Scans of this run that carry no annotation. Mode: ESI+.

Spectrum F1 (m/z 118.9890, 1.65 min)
(92.0269 : 999) (117.0695 : 589) (58.0672 : 375) (102.0156 : 283) (59.0680 : 199)

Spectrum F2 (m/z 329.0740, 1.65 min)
(265.1190 : 999) (254.8657 : 562) (246.8614 : 505) (283.1122 : 410) (195.9319 : 375) (172.8634 : 342) (244.9885 : 284) (313.0799 : 281) (287.0004 : 263) (172.0785 : 253)

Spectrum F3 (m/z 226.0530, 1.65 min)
(145.0650 : 999) (191.0702 : 845) (142.9091 : 769) (141.9949 : 553) (173.0560 : 523) (207.0320 : 516) (208.0952 : 490) (210.1145 : 454) (183.9340 : 444) (201.0519 : 237)

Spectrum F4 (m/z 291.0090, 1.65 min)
(275.0552 : 999) (252.9899 : 604) (207.0294 : 362) (264.0594 : 333) (136.0410 : 320) (245.0433 : 283) (262.0697 : 273) (209.9839 : 255) (263.0588 : 224) (247.0532 : 197)

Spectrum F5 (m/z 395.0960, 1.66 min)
(262.1298 : 999) (266.1206 : 433) (377.1647 : 421) (377.3181 : 389) (166.0537 : 382) (379.1885 : 360) (224.9804 : 338) (306.0266 : 296) (156.1007 : 285) (281.0804 : 277)

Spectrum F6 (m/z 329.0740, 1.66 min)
(254.8665 : 999) (246.8665 : 776) (196.0999 : 687) (202.8750 : 517) (289.0642 : 505) (246.9770 : 442) (268.9870 : 353) (195.9256 : 350) (329.0745 : 338) (232.9696 : 313)

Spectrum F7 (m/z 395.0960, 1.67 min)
(234.0961 : 999) (266.1257 : 616) (338.1264 : 569) (282.0110 : 455) (281.0776 : 422) (166.0504 : 334) (306.0753 : 303) (166.0751 : 295) (157.1351 : 278) (193.9688 : 277)

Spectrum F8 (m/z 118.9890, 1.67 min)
(92.0228 : 999) (92.0300 : 600) (103.0558 : 387) (67.0256 : 352) (65.0139 : 283) (93.0366 : 167) (93.0235 : 150)

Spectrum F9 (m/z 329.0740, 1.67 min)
(254.8684 : 999) (172.8624 : 684) (250.9635 : 620) (196.0970 : 602) (292.1246 : 518) (265.1137 : 480) (195.9314 : 471) (223.0082 : 429) (247.9731 : 414) (239.9732 : 370)

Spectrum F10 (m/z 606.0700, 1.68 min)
(454.0094 : 999) (472.0224 : 935) (455.0159 : 743) (471.0136 : 438) (471.9999 : 286) (456.0183 : 257) (345.9771 : 216) (473.0132 : 166) (346.9817 : 91) (363.9876 : 88)

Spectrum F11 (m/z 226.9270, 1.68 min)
(208.0991 : 999) (210.9959 : 764) (169.0184 : 759) (146.8939 : 690) (173.0584 : 639) (201.0497 : 428) (192.9807 : 425) (184.1012 : 385) (145.0643 : 381) (99.9690 : 358)

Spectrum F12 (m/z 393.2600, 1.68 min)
(311.1685 : 999) (334.0224 : 670) (321.0269 : 434) (74.0228 : 396) (220.1231 : 389) (149.0213 : 387) (249.9904 : 380) (309.1517 : 363) (353.2198 : 360) (294.9106 : 351)

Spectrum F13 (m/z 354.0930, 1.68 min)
(180.0884 : 999) (338.1274 : 183) (162.0786 : 138) (206.0876 : 117) (136.0706 : 107) (222.0947 : 107) (252.9796 : 88) (221.1217 : 78) (224.0925 : 75) (322.0777 : 71)

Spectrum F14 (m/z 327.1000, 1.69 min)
(195.0992 : 999) (285.1033 : 496) (286.1025 : 136) (136.0592 : 83) (265.1145 : 75) (196.0979 : 64) (136.0413 : 52) (136.0693 : 50) (246.8586 : 31) (245.9843 : 28)

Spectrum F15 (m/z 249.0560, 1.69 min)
(180.9851 : 999) (133.0567 : 730) (136.0397 : 529) (208.9782 : 394) (164.9847 : 390) (211.9901 : 379) (210.9916 : 360) (165.9663 : 343) (129.9749 : 314) (160.9859 : 309)

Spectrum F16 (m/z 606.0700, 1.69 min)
(454.0098 : 999) (472.0198 : 831) (455.0155 : 486) (473.0249 : 345) (471.0142 : 307) (345.9769 : 275) (456.0208 : 237) (470.9959 : 202) (346.9818 : 160) (444.0241 : 120)

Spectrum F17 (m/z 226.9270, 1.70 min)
(184.0967 : 999) (141.9940 : 628) (187.0309 : 582) (191.0678 : 518) (145.0649 : 492) (208.0953 : 466) (166.0882 : 443) (210.0432 : 441) (209.1020 : 382) (169.0150 : 375)

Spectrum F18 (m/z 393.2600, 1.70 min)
(311.1655 : 999) (313.8125 : 282) (309.1465 : 265) (320.9947 : 234) (348.1342 : 234) (157.0020 : 205) (200.9878 : 205) (247.9375 : 202) (166.0570 : 189) (207.1022 : 185)

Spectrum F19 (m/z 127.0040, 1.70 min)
(110.0249 : 999) (108.0446 : 370) (82.0298 : 303) (110.0388 : 267) (109.0414 : 219) (110.0904 : 163) (112.0409 : 143) (84.0431 : 107) (105.9802 : 91) (84.0796 : 78)

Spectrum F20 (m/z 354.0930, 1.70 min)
(180.0883 : 999) (206.0845 : 289) (162.0818 : 156) (162.0726 : 105) (181.0905 : 99) (254.8631 : 82) (338.1157 : 69) (224.0963 : 69) (338.1335 : 68) (223.1015 : 49)

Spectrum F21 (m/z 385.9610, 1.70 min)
(254.9895 : 999) (299.0094 : 632) (252.9840 : 599) (253.0000 : 469) (343.9982 : 439) (370.1173 : 425) (262.1021 : 350) (343.0298 : 336) (241.0576 : 334) (348.0763 : 321)

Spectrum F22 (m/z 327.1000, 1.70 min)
(195.0989 : 999) (285.1018 : 610) (265.1167 : 176) (286.1039 : 123) (283.1102 : 88) (196.1033 : 78) (177.0928 : 74) (247.9917 : 46) (152.0594 : 45) (268.9779 : 45)

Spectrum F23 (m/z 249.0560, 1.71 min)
(133.0574 : 999) (180.9815 : 717) (187.1035 : 611) (209.0149 : 606) (132.0558 : 552) (165.9962 : 521) (162.0788 : 441) (136.0654 : 355) (208.9805 : 326) (206.0569 : 319)

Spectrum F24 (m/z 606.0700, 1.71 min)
(454.0077 : 999) (472.0187 : 860) (455.0165 : 653) (471.0104 : 475) (473.0234 : 333) (345.9758 : 221) (456.0265 : 133) (444.0190 : 132) (252.9899 : 102) (453.0108 : 102)

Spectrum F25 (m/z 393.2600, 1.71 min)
(311.1637 : 999) (311.1290 : 900) (352.1461 : 707) (356.0561 : 678) (220.1195 : 623) (361.0167 : 603) (200.9870 : 484) (312.1327 : 477) (243.0318 : 461) (309.1503 : 437)

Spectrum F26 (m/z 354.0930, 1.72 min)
(180.0875 : 999) (222.1003 : 148) (162.0788 : 123) (338.1313 : 116) (181.0943 : 95) (206.0846 : 92) (223.1037 : 63) (224.0938 : 60) (205.0914 : 52) (339.1178 : 38)

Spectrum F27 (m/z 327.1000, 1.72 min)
(285.1026 : 999) (152.0563 : 171) (286.1111 : 153) (195.0953 : 131) (246.8609 : 120) (247.9695 : 101) (247.9895 : 92) (265.1188 : 90) (303.1060 : 84) (181.9792 : 73)

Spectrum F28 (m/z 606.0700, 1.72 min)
(454.0069 : 999) (472.0189 : 942) (455.0161 : 728) (471.0101 : 678) (345.9773 : 295) (473.0204 : 246) (470.0065 : 135) (456.0194 : 128) (453.0003 : 118) (346.9831 : 115)

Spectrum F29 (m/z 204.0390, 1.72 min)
(174.0755 : 999) (164.0904 : 962) (161.0584 : 939) (190.0591 : 915) (179.0688 : 886) (165.0961 : 816) (164.9965 : 784) (163.9897 : 776) (173.0154 : 740) (162.0537 : 739)

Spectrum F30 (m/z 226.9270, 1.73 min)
(210.0380 : 999) (208.0918 : 842) (145.0625 : 751) (191.0783 : 676) (208.1023 : 556) (141.9945 : 515) (191.0678 : 495) (169.0226 : 486) (173.0623 : 480) (184.0978 : 431)

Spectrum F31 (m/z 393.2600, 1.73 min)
(220.1168 : 999) (352.1542 : 977) (311.1678 : 720) (262.1334 : 632) (266.9299 : 584) (268.1764 : 584) (361.0149 : 508) (321.0201 : 496) (354.0815 : 487) (307.3283 : 484)

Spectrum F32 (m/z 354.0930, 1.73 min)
(180.0881 : 999) (338.1254 : 112) (162.0769 : 109) (181.0878 : 107) (206.0845 : 93) (222.0930 : 66) (252.9862 : 60) (224.0953 : 58) (136.0639 : 56) (220.1235 : 52)

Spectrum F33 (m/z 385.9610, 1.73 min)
(299.0211 : 999) (253.9934 : 967) (254.9917 : 697) (198.9790 : 566) (317.0232 : 555) (252.9934 : 477) (200.9769 : 381) (184.9633 : 348) (239.0045 : 334) (256.9863 : 332)

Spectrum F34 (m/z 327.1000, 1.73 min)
(285.1003 : 999) (286.1081 : 245) (181.9824 : 109) (265.1192 : 109) (172.8605 : 70) (245.9836 : 70) (152.0555 : 55) (268.9832 : 54) (246.8610 : 54) (152.0636 : 52)

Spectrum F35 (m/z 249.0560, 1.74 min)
(133.0594 : 999) (164.9977 : 401) (166.9789 : 296) (230.0625 : 270) (207.0214 : 255) (158.9760 : 246) (123.0624 : 239) (120.0829 : 234) (134.0625 : 218) (209.0012 : 210)

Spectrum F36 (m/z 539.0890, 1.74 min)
(307.0119 : 999) (252.9895 : 258) (306.0041 : 167) (265.9988 : 164) (308.0118 : 133) (324.0158 : 78) (309.0160 : 70) (198.9817 : 47) (251.9854 : 45) (297.0148 : 44)

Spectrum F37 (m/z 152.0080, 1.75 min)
(135.0301 : 999) (113.9646 : 559) (136.0136 : 248) (72.9370 : 215) (110.0352 : 166) (136.0328 : 102) (134.0349 : 44) (114.9627 : 44) (109.0505 : 37) (137.0201 : 36)

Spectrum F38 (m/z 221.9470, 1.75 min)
(97.9684 : 999) (141.9597 : 458) (113.9640 : 207) (162.0764 : 171) (183.9326 : 144) (207.0219 : 143) (149.0706 : 122) (178.0741 : 122) (206.9895 : 118) (191.0832 : 103)

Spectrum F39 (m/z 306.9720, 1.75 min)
(136.0623 : 999) (264.0620 : 189) (275.0553 : 108) (274.0721 : 94) (292.0614 : 81) (182.9856 : 69) (180.9683 : 56) (290.0674 : 53) (292.1158 : 46) (292.0853 : 44)

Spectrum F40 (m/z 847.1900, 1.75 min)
(471.0148 : 999) (472.0258 : 348) (473.0159 : 268) (454.0068 : 246) (490.0310 : 119) (606.0651 : 119) (488.0135 : 98) (251.9960 : 94) (542.3234 : 92) (472.0012 : 90)

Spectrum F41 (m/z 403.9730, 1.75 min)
(345.0248 : 999) (159.0728 : 443) (285.9086 : 419) (328.9765 : 415) (317.8139 : 390) (323.0465 : 338) (344.9792 : 338) (281.9169 : 307) (276.9682 : 304) (362.0255 : 295)

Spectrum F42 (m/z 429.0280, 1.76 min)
(328.9728 : 999) (346.9825 : 714) (252.9899 : 343) (345.9770 : 265) (370.0028 : 223) (347.9774 : 157) (329.9776 : 139) (328.9952 : 130) (387.0040 : 115) (348.9836 : 112)

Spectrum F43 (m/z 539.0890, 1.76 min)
(307.0163 : 999) (265.9920 : 579) (349.0134 : 494) (346.9768 : 465) (354.9394 : 459) (495.9906 : 442) (495.1291 : 416) (258.9106 : 414) (323.9453 : 408) (180.0895 : 395)

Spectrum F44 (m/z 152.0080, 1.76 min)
(113.9645 : 999) (135.0296 : 737) (72.9372 : 366) (110.0368 : 172) (134.0361 : 156) (136.0211 : 87) (80.0266 : 40) (137.0425 : 39) (114.9675 : 38) (134.0674 : 33)

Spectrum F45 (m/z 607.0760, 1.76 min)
(472.0202 : 999) (454.0042 : 941) (455.0060 : 843) (454.0217 : 744) (299.0134 : 435) (455.0281 : 384) (456.0145 : 344) (590.0667 : 315) (562.0917 : 250) (431.0075 : 220)

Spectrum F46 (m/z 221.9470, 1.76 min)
(97.9688 : 999) (207.0270 : 676) (141.9595 : 427) (142.9057 : 316) (183.9368 : 228) (208.0916 : 201) (113.9640 : 192) (204.0927 : 185) (204.0652 : 165) (162.0837 : 153)

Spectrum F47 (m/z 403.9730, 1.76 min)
(345.0071 : 999) (347.0647 : 752) (363.9889 : 637) (190.0792 : 593) (345.9874 : 531) (273.0374 : 492) (346.9811 : 488) (328.9807 : 485) (262.9796 : 470) (362.9815 : 456)

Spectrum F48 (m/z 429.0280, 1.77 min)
(328.9775 : 999) (346.9868 : 379) (345.9746 : 359) (370.0029 : 179) (387.0063 : 171) (329.9818 : 169) (317.9836 : 126) (347.0044 : 104) (252.9902 : 98) (387.9874 : 84)

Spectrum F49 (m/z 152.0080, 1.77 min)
(135.0306 : 999) (113.9643 : 695) (134.0350 : 324) (136.0153 : 321) (110.0358 : 244) (72.9362 : 236) (136.0308 : 133) (128.0524 : 86) (111.9664 : 52) (138.0443 : 50)

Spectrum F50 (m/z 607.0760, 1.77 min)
(299.0135 : 999) (566.0850 : 998) (590.0709 : 953) (433.0136 : 838) (474.0269 : 733) (478.0586 : 706) (366.0411 : 701) (389.9700 : 696) (299.0257 : 649) (456.9398 : 622)

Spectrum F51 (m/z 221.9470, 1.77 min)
(97.9696 : 999) (207.0301 : 387) (141.9583 : 325) (142.9103 : 227) (183.9318 : 196) (162.0798 : 193) (138.9747 : 131) (145.0634 : 130) (158.9754 : 101) (203.0474 : 97)

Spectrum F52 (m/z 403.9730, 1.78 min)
(345.0228 : 999) (301.0036 : 903) (363.0460 : 866) (203.0850 : 744) (303.0758 : 707) (246.9236 : 702) (328.9858 : 677) (283.1436 : 672) (277.9875 : 666) (166.0569 : 574)

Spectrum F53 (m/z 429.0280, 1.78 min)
(328.9750 : 999) (346.9825 : 520) (387.0020 : 363) (345.9752 : 266) (370.0087 : 213) (369.9862 : 160) (344.9691 : 146) (347.9841 : 141) (387.9995 : 134) (317.9742 : 111)

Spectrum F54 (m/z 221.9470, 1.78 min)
(97.9696 : 999) (183.9326 : 431) (204.0656 : 406) (140.9618 : 370) (141.9581 : 368) (162.0747 : 305) (206.0877 : 304) (204.0819 : 295) (136.0612 : 268) (180.0906 : 260)

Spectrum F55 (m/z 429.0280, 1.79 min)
(328.9733 : 999) (345.9807 : 400) (346.9828 : 328) (388.0116 : 266) (386.9955 : 260) (347.9818 : 250) (289.9922 : 211) (329.9787 : 210) (317.9922 : 200) (314.9562 : 192)

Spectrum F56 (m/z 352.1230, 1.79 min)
(220.1191 : 999) (180.0877 : 628) (85.0646 : 120) (221.1234 : 107) (206.0853 : 77) (136.0630 : 68) (224.0940 : 65) (188.0968 : 56) (162.0795 : 42) (206.0761 : 28)

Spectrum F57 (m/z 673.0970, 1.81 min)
(541.0510 : 999) (525.0580 : 837) (543.0641 : 366) (542.0557 : 344) (234.0058 : 316) (366.0495 : 252) (524.0542 : 228) (497.0647 : 215) (523.0645 : 194) (673.1005 : 191)

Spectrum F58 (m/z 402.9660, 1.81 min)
(185.1711 : 999) (327.9699 : 758) (234.0033 : 732) (282.0644 : 672) (258.9925 : 649) (364.0594 : 620) (219.0025 : 591) (358.0891 : 576) (319.0037 : 557) (191.0790 : 534)

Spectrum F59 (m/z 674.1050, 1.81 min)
(525.0556 : 999) (541.0513 : 822) (524.0507 : 497) (366.0512 : 470) (234.0073 : 406) (526.0594 : 299) (543.0605 : 276) (497.0653 : 231) (542.0393 : 197) (657.1084 : 192)

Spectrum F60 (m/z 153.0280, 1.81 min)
(113.9638 : 999) (135.0309 : 807) (72.9368 : 541) (110.0343 : 260) (136.0149 : 214) (136.0351 : 178) (110.0422 : 99) (138.0528 : 97) (109.0503 : 86) (122.0593 : 79)

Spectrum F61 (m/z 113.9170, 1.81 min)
(90.0463 : 999)

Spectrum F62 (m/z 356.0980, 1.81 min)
(180.0882 : 999) (338.1293 : 282) (206.0838 : 253) (181.0902 : 176) (205.0899 : 148) (338.1091 : 130) (341.0195 : 129) (224.0953 : 127) (162.0834 : 108) (315.9862 : 84)

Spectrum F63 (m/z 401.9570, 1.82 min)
(203.0528 : 999) (203.9999 : 786) (362.0772 : 700) (242.9139 : 646) (295.0696 : 635) (238.9963 : 616) (227.0170 : 604) (387.9774 : 593) (314.9799 : 576) (229.0600 : 528)

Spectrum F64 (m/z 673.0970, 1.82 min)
(655.0872 : 999) (481.0295 : 992) (524.0486 : 785) (541.0494 : 756) (525.0647 : 726) (673.0967 : 592) (453.0292 : 585) (376.0440 : 516) (480.0096 : 513) (542.0652 : 483)

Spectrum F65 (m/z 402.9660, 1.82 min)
(362.0035 : 999) (345.0125 : 955) (271.0132 : 700) (191.9978 : 653) (295.3678 : 647) (326.0450 : 639) (273.0370 : 502) (127.0071 : 476) (242.9143 : 458) (245.9865 : 449)

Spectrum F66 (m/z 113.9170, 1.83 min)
(89.0379 : 999)

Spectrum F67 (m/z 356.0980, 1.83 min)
(180.0880 : 999) (181.0946 : 970) (254.8687 : 537) (341.0170 : 489) (102.0902 : 423) (338.1241 : 411) (136.0613 : 378) (181.0798 : 375) (316.9597 : 359) (97.0261 : 246)

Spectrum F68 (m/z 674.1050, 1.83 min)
(481.0323 : 999) (558.0254 : 468) (482.0386 : 434) (499.0490 : 333) (543.1353 : 302) (288.0085 : 282) (471.8920 : 281) (344.0063 : 279) (453.0397 : 269) (613.1010 : 259)

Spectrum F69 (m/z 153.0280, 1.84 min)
(135.0296 : 999) (113.9635 : 612) (136.0138 : 199) (72.9372 : 193) (111.9716 : 85) (136.0373 : 84) (138.0559 : 38) (137.0228 : 38) (138.0193 : 30) (106.0682 : 30)

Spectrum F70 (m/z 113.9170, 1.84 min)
(99.6894 : 999) (111.6389 : 226)

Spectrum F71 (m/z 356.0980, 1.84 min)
(180.0887 : 999) (242.0789 : 855) (181.0896 : 641) (273.0155 : 503) (264.0775 : 382) (341.0149 : 363) (245.0060 : 318) (271.0320 : 307) (294.1474 : 294) (300.0157 : 268)

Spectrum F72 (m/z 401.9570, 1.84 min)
(241.9948 : 999) (343.0210 : 948) (363.0396 : 823) (364.0349 : 775) (316.9763 : 729) (361.0166 : 697) (309.1100 : 656) (181.0952 : 630) (254.1035 : 596) (288.9788 : 579)

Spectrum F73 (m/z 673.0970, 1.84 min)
(480.0286 : 999) (481.0304 : 889) (655.0798 : 337) (480.0105 : 289) (364.0237 : 263) (498.0322 : 239) (499.0445 : 212) (654.0897 : 197) (453.0247 : 184) (673.1008 : 174)

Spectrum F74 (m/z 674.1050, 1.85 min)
(481.0299 : 999) (655.0623 : 747) (655.0941 : 659) (482.0316 : 614) (656.0778 : 606) (481.0089 : 394) (365.0307 : 380) (454.0380 : 372) (499.0378 : 310) (550.9661 : 299)

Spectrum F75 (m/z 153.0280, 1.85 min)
(135.0297 : 999) (113.9637 : 525) (110.0358 : 155) (136.0134 : 131) (136.0241 : 103) (72.9392 : 91) (126.0549 : 71) (125.0474 : 61) (108.0489 : 43) (79.0478 : 39)

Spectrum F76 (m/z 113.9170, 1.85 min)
(90.0478 : 999) (96.9603 : 512) (73.9375 : 492) (89.0450 : 413)

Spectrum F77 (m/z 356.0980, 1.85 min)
(180.0911 : 999) (181.0904 : 597) (241.0444 : 328) (341.0104 : 321) (266.9862 : 298) (317.0793 : 279) (254.8701 : 276) (163.0737 : 261) (272.8792 : 233) (315.9878 : 218)

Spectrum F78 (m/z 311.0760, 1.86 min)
(136.0625 : 999) (180.0887 : 111) (137.0642 : 88)

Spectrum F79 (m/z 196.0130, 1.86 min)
(138.0675 : 999) (168.0666 : 534) (153.0427 : 369) (154.0489 : 353) (113.9647 : 252) (126.0562 : 190) (181.0402 : 140) (182.0839 : 127) (167.0569 : 97) (139.0698 : 97)

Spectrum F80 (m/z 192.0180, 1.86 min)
(138.0664 : 999) (113.9636 : 86) (174.0551 : 78) (168.0667 : 74) (110.0709 : 49) (109.9480 : 48) (154.0466 : 48) (139.0690 : 41) (181.0375 : 39) (135.0485 : 34)

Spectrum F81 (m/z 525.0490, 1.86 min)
(403.0108 : 999) (433.0182 : 538) (420.0111 : 404) (404.0144 : 301) (421.0147 : 269) (344.9658 : 262) (507.0581 : 248) (361.9726 : 231) (303.0157 : 217) (508.0559 : 205)

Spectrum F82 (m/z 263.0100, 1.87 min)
(245.0420 : 999) (235.0614 : 768) (234.0765 : 705) (217.0492 : 626) (192.0483 : 411) (144.9955 : 384) (245.0541 : 306) (218.9976 : 285) (207.0302 : 232) (207.0675 : 228)

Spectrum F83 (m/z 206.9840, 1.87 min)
(191.0347 : 999) (193.0724 : 704) (165.0399 : 187) (126.9475 : 184) (169.1093 : 183) (178.0526 : 162) (167.9738 : 158) (178.0725 : 148) (178.0411 : 140) (179.0286 : 137)

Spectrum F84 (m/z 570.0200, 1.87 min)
(510.0657 : 999) (532.0776 : 870) (531.0512 : 813) (448.0071 : 637) (513.0853 : 558) (532.0317 : 553) (512.0561 : 526) (531.0862 : 520) (533.0288 : 439) (514.0434 : 410)

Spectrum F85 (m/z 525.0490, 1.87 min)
(403.0108 : 999) (420.0106 : 426) (433.0191 : 416) (344.9701 : 398) (507.0631 : 341) (361.9727 : 266) (450.0242 : 219) (362.9791 : 208) (345.9776 : 198) (303.0141 : 184)

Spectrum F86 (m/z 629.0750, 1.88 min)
(200.9842 : 999) (303.0172 : 819) (111.0412 : 691) (189.0777 : 672) (593.0592 : 567) (231.0865 : 546) (261.0044 : 537) (421.9897 : 477) (610.0646 : 417) (242.9961 : 407)

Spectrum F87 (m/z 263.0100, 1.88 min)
(245.0457 : 999) (234.0738 : 797) (235.0625 : 526) (207.0288 : 455) (225.0296 : 448) (217.0513 : 418) (144.9945 : 330) (207.0638 : 275) (114.9842 : 263) (179.0331 : 248)

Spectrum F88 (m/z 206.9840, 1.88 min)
(178.0531 : 999) (191.0307 : 715) (193.0734 : 544) (191.0430 : 466) (123.0415 : 438) (192.0404 : 244) (192.0290 : 228) (160.0432 : 214) (150.0438 : 210) (169.1075 : 205)

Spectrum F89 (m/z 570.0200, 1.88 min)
(531.0582 : 999) (533.0296 : 664) (496.0251 : 579) (507.0139 : 552) (482.0073 : 501) (532.0370 : 500) (457.0736 : 407) (529.0715 : 367) (447.9926 : 339) (449.0124 : 317)

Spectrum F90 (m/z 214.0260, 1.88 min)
(169.1327 : 999) (74.0585 : 887) (196.0499 : 573) (131.9316 : 465) (194.9747 : 440) (169.0527 : 419) (186.0487 : 385) (199.0037 : 379) (95.0497 : 357) (113.1088 : 343)

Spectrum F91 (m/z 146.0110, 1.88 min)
(128.0500 : 999) (129.0496 : 70) (118.0670 : 44) (119.0499 : 37) (126.9833 : 34) (77.0380 : 31) (120.0819 : 28) (104.0520 : 27) (99.0477 : 24) (119.0910 : 21)

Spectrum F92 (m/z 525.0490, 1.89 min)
(403.0089 : 999) (404.0194 : 350) (362.9741 : 310) (361.9676 : 298) (507.0544 : 295) (344.9680 : 290) (433.0198 : 262) (400.9944 : 193) (345.9721 : 149) (420.0031 : 141)

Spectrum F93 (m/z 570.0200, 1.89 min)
(322.0228 : 999) (532.0278 : 956) (531.0703 : 708) (277.9985 : 437) (361.9700 : 426) (481.0093 : 327) (458.0242 : 296) (531.0229 : 284) (448.0157 : 257) (424.0609 : 244)

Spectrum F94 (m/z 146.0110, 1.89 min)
(128.0508 : 999) (118.0648 : 186) (129.0552 : 149) (91.0520 : 61) (120.0839 : 51) (130.0558 : 39)

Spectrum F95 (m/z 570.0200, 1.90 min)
(322.0240 : 999) (532.0359 : 707) (250.0050 : 326) (533.0318 : 303) (531.0430 : 300) (514.0266 : 263) (424.9951 : 257) (508.0142 : 223) (473.0672 : 208) (509.0045 : 193)

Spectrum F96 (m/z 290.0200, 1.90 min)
(206.0438 : 999) (208.9884 : 362) (207.0296 : 325) (245.0413 : 287) (263.0544 : 279) (272.0545 : 276) (262.0693 : 247) (136.0638 : 224) (217.0478 : 199) (203.9775 : 191)

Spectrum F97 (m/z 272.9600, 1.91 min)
(191.0351 : 999) (233.9851 : 534) (234.9915 : 301) (193.9668 : 291) (236.0006 : 284) (243.1095 : 240) (192.9577 : 224) (216.9861 : 212) (190.9720 : 196) (233.0101 : 180)

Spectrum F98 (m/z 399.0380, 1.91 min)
(227.0002 : 999) (349.0380 : 736) (366.0345 : 469) (321.0400 : 412) (369.0636 : 390) (317.0067 : 370) (367.0437 : 292) (351.0508 : 271) (317.0216 : 260) (215.0002 : 247)

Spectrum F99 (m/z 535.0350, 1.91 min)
(322.0250 : 999) (361.0440 : 465) (250.0068 : 313) (361.9726 : 260) (424.0534 : 220) (535.0406 : 219) (414.0112 : 195) (485.0181 : 175) (476.0926 : 154) (324.0198 : 149)

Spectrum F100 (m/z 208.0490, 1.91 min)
(193.0736 : 999) (178.0510 : 809) (191.0337 : 437) (165.0450 : 333) (191.0703 : 131) (148.0909 : 125) (194.0737 : 115) (167.9801 : 108) (123.0467 : 89) (192.0635 : 86)

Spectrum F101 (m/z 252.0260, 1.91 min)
(162.0779 : 999) (136.0618 : 459) (234.0630 : 436) (192.0523 : 367) (206.0645 : 211) (188.0579 : 200) (148.0617 : 95) (220.0591 : 79) (163.0799 : 78) (137.0623 : 69)

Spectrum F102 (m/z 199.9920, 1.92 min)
(162.0770 : 999) (118.8966 : 433) (161.0735 : 296) (182.0247 : 226) (175.0759 : 209) (115.9839 : 207) (153.0730 : 207) (191.7940 : 207) (130.0710 : 192) (193.0777 : 175)

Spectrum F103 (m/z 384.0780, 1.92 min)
(252.0725 : 999) (253.0753 : 122) (136.0643 : 58) (234.0599 : 50) (162.0764 : 46) (188.0571 : 30) (192.0557 : 21)

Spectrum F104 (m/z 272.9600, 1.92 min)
(191.0331 : 999) (254.0862 : 296) (233.9876 : 287) (193.9652 : 239) (235.9994 : 201) (233.9776 : 201) (192.9599 : 181) (230.0811 : 167) (246.0600 : 165) (194.9738 : 157)

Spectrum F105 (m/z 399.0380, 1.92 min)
(227.0005 : 999) (349.0368 : 911) (317.0125 : 458) (322.0232 : 393) (366.0403 : 390) (367.0401 : 362) (369.0599 : 348) (210.0015 : 317) (316.9698 : 280) (259.0267 : 279)

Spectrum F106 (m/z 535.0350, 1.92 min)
(322.0217 : 999) (424.0599 : 470) (361.0537 : 330) (362.0529 : 271) (498.0226 : 220) (364.0300 : 201) (250.0086 : 175) (323.0219 : 150) (249.9957 : 145) (362.9958 : 144)

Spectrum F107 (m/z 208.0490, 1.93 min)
(191.0331 : 999) (193.0709 : 693) (165.0483 : 575) (193.0575 : 431) (178.0464 : 353) (192.0384 : 351) (126.9467 : 295) (123.0447 : 281) (191.0198 : 266) (192.0992 : 208)

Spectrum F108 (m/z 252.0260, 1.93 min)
(162.0774 : 999) (136.0622 : 528) (192.0492 : 409) (234.0626 : 318) (206.0684 : 285) (188.0568 : 215) (148.0615 : 85) (163.0843 : 59) (121.0521 : 48) (236.0933 : 29)

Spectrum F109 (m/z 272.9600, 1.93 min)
(234.9914 : 999) (193.9679 : 867) (191.0353 : 693) (194.9781 : 647) (192.9595 : 572) (233.9875 : 554) (244.0653 : 535) (211.9732 : 527) (199.0543 : 391) (254.0843 : 376)

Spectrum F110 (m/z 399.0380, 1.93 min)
(317.0097 : 999) (349.0363 : 942) (226.9978 : 798) (369.0630 : 588) (244.0045 : 437) (366.0391 : 337) (321.0466 : 326) (381.0663 : 299) (351.0547 : 281) (367.0433 : 268)

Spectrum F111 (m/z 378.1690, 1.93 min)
(166.0505 : 999) (206.1032 : 643) (321.0298 : 378) (227.0031 : 303) (180.1034 : 271) (86.0949 : 269) (290.0204 : 249) (339.0528 : 205) (211.9804 : 201) (279.1356 : 188)

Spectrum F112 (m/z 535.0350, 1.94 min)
(484.0110 : 999) (424.0575 : 577) (456.0163 : 569) (322.0256 : 490) (498.0256 : 466) (467.9960 : 408) (362.0580 : 293) (399.9879 : 288) (250.0026 : 278) (414.0012 : 276)

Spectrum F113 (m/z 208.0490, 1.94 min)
(193.0727 : 999) (208.0488 : 544) (193.0536 : 485) (166.0680 : 430) (191.0392 : 378) (134.1152 : 350) (191.0245 : 332) (162.0596 : 267) (178.0536 : 263) (161.0257 : 254)

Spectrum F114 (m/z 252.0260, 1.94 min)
(162.0783 : 999) (192.0528 : 647) (234.0613 : 572) (206.0641 : 371) (188.0572 : 351) (136.0625 : 315) (148.0609 : 140) (212.1503 : 136) (152.0682 : 129) (235.0225 : 102)

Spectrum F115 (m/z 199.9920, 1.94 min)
(120.9708 : 999) (161.0025 : 589) (115.9858 : 512) (98.0951 : 474) (161.0789 : 459) (158.0692 : 451) (185.1285 : 417) (119.0364 : 401) (174.0705 : 401) (189.0211 : 363)

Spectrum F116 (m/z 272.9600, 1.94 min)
(191.0333 : 999) (234.9924 : 850) (233.9837 : 833) (192.9591 : 799) (193.9668 : 783) (194.9766 : 710) (226.9993 : 622) (236.0020 : 550) (210.9699 : 492) (211.0296 : 485)

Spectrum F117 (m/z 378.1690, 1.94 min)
(166.0535 : 999) (290.0178 : 843) (227.0018 : 592) (321.0205 : 447) (341.0705 : 408) (206.1039 : 390) (333.0362 : 333) (215.9804 : 328) (279.1380 : 300) (265.1317 : 293)

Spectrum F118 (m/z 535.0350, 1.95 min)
(498.0267 : 999) (484.0064 : 876) (456.0166 : 739) (413.9913 : 464) (414.0184 : 453) (331.9547 : 416) (470.0255 : 408) (517.0410 : 389) (361.9698 : 352) (517.9771 : 344)

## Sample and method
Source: Lecanicillium psalliotae
Mass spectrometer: Xevo TQ MS
Strain: H35
Medium: oats
Project: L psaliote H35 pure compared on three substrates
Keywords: Hyperparasite fungi
Repository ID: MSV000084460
